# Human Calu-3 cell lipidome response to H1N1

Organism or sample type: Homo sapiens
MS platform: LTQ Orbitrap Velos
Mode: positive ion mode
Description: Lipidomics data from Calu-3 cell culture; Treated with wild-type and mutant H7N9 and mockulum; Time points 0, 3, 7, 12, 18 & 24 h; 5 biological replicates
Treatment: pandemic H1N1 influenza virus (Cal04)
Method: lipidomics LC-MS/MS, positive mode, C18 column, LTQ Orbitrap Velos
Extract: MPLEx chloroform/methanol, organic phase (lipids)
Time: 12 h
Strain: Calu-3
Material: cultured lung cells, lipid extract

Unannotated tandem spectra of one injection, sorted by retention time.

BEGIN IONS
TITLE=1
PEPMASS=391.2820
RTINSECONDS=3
279.0845 999
148.9208 849
113.0889 275
261.1233 195
166.9376 170
373.4484 35
END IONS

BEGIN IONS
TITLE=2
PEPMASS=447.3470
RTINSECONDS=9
289.0815 999
141.0529 679
430.9925 416
307.1583 309
85.0847 142
99.1137 125
428.7472 110
148.9594 62
402.3127 62
402.9451 54
384.1066 43
406.8240 40
405.9584 33
424.9717 32
END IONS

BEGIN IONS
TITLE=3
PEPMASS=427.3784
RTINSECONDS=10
366.8399 999
111.0440 786
129.0545 508
384.8500 416
101.0596 407
402.7512 100
367.8437 84
292.8385 64
404.7059 43
147.0651 40
364.7359 37
386.6867 33
269.2125 31
420.7586 31
END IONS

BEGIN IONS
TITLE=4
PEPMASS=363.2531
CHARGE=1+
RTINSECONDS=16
247.0221 999
99.0393 258
344.9137 184
265.0774 174
148.9608 144
321.7781 67
345.9888 55
162.9650 41
END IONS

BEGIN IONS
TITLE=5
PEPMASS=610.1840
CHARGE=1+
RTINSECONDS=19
285.0094 999
355.0698 961
221.0840 702
149.0447 444
299.0615 418
281.0506 402
400.9846 264
239.0948 237
344.9763 218
418.9937 191
266.9994 135
167.0557 127
415.0349 85
225.0431 64
END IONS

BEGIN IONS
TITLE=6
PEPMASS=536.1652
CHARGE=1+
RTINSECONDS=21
299.0613 999
281.0508 838
149.0447 547
415.0363 476
344.9765 248
359.0278 139
223.0631 120
167.0552 108
341.0185 104
221.0842 102
326.9662 51
147.0657 51
239.0946 50
END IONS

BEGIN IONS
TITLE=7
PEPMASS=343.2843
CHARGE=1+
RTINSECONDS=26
231.1245 999
118.9736 460
243.1188 365
325.0107 337
240.1948 289
301.6877 287
326.1656 179
199.0417 103
255.1591 91
101.0672 89
302.8674 75
297.1947 70
312.8251 68
261.9373 65
END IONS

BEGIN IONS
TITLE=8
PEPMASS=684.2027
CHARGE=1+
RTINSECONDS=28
359.0276 999
341.0170 731
149.0444 621
285.0087 586
221.0842 479
225.0423 411
355.0707 270
239.0945 231
299.0610 226
400.9849 217
281.0516 187
167.0541 117
324.9871 109
429.0882 104
END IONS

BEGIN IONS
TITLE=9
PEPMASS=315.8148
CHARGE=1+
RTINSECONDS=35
115.9716 999
269.2971 796
299.1595 745
256.9789 650
117.0888 637
274.1894 544
241.0640 419
274.9420 364
242.1032 357
255.1900 316
187.1157 276
298.0247 251
185.0981 247
253.8619 241
END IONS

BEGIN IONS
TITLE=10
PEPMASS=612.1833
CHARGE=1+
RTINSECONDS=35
357.0670 999
355.0699 463
356.0702 266
221.0837 217
149.0446 195
285.0084 167
287.0062 166
299.0598 165
223.0812 138
301.0580 126
402.9805 116
417.0359 103
286.0097 97
283.0464 87
END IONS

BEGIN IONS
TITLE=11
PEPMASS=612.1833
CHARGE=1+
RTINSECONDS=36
357.0511 999
355.0562 562
356.1158 478
594.9900 135
579.1235 121
593.9006 114
373.1183 65
282.9940 59
372.2461 45
282.0050 45
551.8014 44
552.9077 44
221.0675 43
281.1143 37
END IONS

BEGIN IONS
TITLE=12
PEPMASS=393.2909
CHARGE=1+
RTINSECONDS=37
376.0026 999
281.1983 659
149.9878 622
280.1588 531
148.9005 526
375.1185 332
150.9975 284
349.0558 219
351.9220 205
262.0456 195
263.0844 177
168.0020 176
349.9024 153
352.8355 145
END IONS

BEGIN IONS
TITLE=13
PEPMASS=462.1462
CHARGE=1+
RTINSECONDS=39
445.0883 999
420.6902 133
443.7177 121
417.9090 65
446.1383 36
304.1642 35
401.7368 35
427.0894 34
426.0197 30
END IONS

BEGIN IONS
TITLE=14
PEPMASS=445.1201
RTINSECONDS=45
429.0203 999
426.7847 206
427.7782 112
403.8323 83
402.8510 77
341.0099 72
401.0481 71
386.7309 57
436.7219 55
429.7896 45
399.0880 34
307.3342 32
END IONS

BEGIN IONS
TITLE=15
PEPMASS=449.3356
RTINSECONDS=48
431.9239 999
431.0189 648
432.7998 387
407.7098 299
141.0345 170
408.7558 170
405.3098 161
309.2036 155
109.0517 137
414.8719 113
406.4069 112
389.9985 100
291.1457 100
389.2204 89
END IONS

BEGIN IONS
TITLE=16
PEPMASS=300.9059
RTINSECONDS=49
256.9327 999
259.9606 660
283.3500 403
256.1424 210
241.2336 146
191.1420 144
216.0135 119
253.0392 86
138.0725 64
259.2746 62
223.1168 60
231.2585 58
149.0291 54
187.2026 49
END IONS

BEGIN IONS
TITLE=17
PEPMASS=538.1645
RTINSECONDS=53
521.0899 999
505.0426 368
283.0006 103
496.7657 102
519.9438 101
280.9803 74
282.0512 65
478.7396 36
END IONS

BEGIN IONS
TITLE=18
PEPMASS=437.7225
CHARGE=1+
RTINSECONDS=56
419.1634 999
419.9192 980
324.8075 733
392.3721 511
420.8247 397
322.9622 310
324.0338 286
414.9314 273
325.8716 271
393.8293 240
360.8785 239
401.7768 237
381.2297 232
362.7066 145
END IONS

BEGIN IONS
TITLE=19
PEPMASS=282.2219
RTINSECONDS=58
265.2388 999
247.2148 557
264.1270 362
240.9452 114
212.0551 85
238.2565 65
190.1853 65
246.2316 64
241.8514 61
152.1591 61
210.1542 44
149.1596 42
191.8817 40
179.1360 39
END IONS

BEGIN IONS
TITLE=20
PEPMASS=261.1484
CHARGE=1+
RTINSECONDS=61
217.7968 999
216.8204 645
243.0897 586
219.9318 364
215.0890 140
244.2844 138
232.9237 103
201.0379 90
173.0757 73
203.1366 54
191.2413 50
111.1157 50
94.8679 44
181.1257 42
END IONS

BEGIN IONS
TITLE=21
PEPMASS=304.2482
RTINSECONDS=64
287.1319 999
262.9243 466
286.0446 355
259.9463 162
295.0854 141
261.8651 127
199.1583 103
245.0932 78
255.9412 73
258.2028 67
259.0300 67
281.0117 57
189.1118 57
278.8133 50
END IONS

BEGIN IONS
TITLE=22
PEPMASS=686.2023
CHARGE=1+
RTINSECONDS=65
431.0988 999
429.0734 515
430.1802 383
668.9336 173
668.1154 169
357.1129 123
342.9778 117
669.6552 109
355.0494 107
676.6581 101
445.2267 81
447.0696 80
341.0627 76
642.6060 61
END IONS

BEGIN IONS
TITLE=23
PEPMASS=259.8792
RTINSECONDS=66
215.8149 999
218.9333 162
242.0546 112
243.0419 75
233.8707 37
END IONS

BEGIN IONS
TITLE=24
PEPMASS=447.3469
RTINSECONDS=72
289.1700 999
141.1619 665
307.2128 528
431.0048 262
429.8695 186
99.0941 116
428.9565 71
149.1102 67
406.9668 58
405.9564 50
385.2249 39
389.7620 36
167.0178 31
END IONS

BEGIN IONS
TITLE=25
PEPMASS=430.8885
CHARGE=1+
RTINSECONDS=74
320.8645 999
318.8584 473
208.8826 111
389.7325 43
210.8371 40
412.8466 36
END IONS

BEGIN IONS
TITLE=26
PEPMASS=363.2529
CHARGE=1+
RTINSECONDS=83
247.0201 999
99.1161 262
265.0994 228
345.0428 203
149.0447 170
321.8324 76
346.0366 51
303.1981 37
322.8430 31
END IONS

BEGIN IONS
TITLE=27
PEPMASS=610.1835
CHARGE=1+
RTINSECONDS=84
355.0696 999
221.0840 320
285.0093 275
149.0447 201
299.0616 185
400.9836 147
281.0508 126
239.0947 119
415.0355 94
418.9939 73
344.9783 44
266.9977 41
END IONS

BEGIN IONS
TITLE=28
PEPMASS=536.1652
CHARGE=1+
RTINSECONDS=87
299.0611 999
281.0505 847
149.0446 604
415.0361 478
344.9756 204
221.0836 165
359.0281 160
341.0170 130
167.0551 127
223.0631 127
147.0655 70
239.0937 49
225.0416 46
326.9638 46
END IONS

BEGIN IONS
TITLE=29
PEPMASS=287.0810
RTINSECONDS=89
177.0043 999
269.0753 121
270.0228 53
175.0531 47
187.1710 39
172.9488 35
227.1759 34
END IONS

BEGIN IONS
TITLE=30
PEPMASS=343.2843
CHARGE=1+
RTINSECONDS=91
231.1267 999
325.0693 542
243.1547 493
326.0399 296
119.0319 265
240.2367 257
301.8352 240
302.8597 220
299.8874 148
301.0308 135
101.0869 120
280.8740 68
298.8518 63
295.0276 62
END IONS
